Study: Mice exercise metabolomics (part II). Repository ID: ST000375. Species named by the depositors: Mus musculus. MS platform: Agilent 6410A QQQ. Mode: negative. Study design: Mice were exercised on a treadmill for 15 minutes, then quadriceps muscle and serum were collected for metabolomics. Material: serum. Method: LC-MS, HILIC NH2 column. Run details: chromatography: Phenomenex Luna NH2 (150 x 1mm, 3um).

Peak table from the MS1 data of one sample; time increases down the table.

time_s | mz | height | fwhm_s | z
323 | 694.966 | 8.3e2 | 10 | -
323 | 185.163 | 7.7e2 | 13 | -
324 | 59.022 | 1.8e3 | 13 | -
324 | 288.920 | 1.7e3 | 13 | -
324 | 330.091 | 1.1e3 | 12 | -
324 | 388.141 | 9.0e2 | 13 | -
324 | 195.044 | 8.3e2 | 8 | -
324 | 135.980 | 8.0e2 | 10 | -
324 | 192.081 | 7.9e2 | 11 | -
325 | 288.077 | 1.1e3 | 12 | -
325 | 332.925 | 1.0e3 | 12 | -
325 | 277.061 | 7.9e2 | 13 | -
325 | 160.852 | 7.6e2 | 12 | -
326 | 136.945 | 1.2e3 | 13 | -
327 | 194.916 | 1.7e3 | 13 | -
327 | 326.037 | 1.2e3 | 9 | -
327 | 211.076 | 9.4e2 | 8 | -
327 | 241.225 | 7.9e2 | 9 | -
327 | 138.028 | 7.5e2 | 12 | -
328 | 312.918 | 2.0e3 | 13 | -
328 | 119.030 | 1.9e3 | 13 | -
328 | 336.908 | 1.4e3 | 13 | -
328 | 250.989 | 8.0e2 | 11 | -
329 | 131.002 | 1.8e3 | 13 | -
329 | 339.046 | 1.3e3 | 8 | -
329 | 199.180 | 1.2e3 | 13 | -
329 | 316.072 | 1.1e3 | 13 | -
329 | 365.041 | 9.9e2 | 11 | -
329 | 444.985 | 8.9e2 | 13 | -
329 | 173.967 | 8.4e2 | 13 | -
330 | 330.929 | 1.9e3 | 13 | -
330 | 143.117 | 1.6e3 | 8 | -
330 | 115.086 | 1.4e3 | 13 | -
330 | 209.943 | 1.2e3 | 13 | -
330 | 199.814 | 1.0e3 | 13 | -
331 | 271.096 | 1.6e3 | 7 | -
331 | 136.900 | 9.5e2 | 13 | -
331 | 314.916 | 9.0e2 | 13 | -
331 | 341.045 | 8.7e2 | 9 | -
332 | 430.983 | 8.2e2 | 13 | -
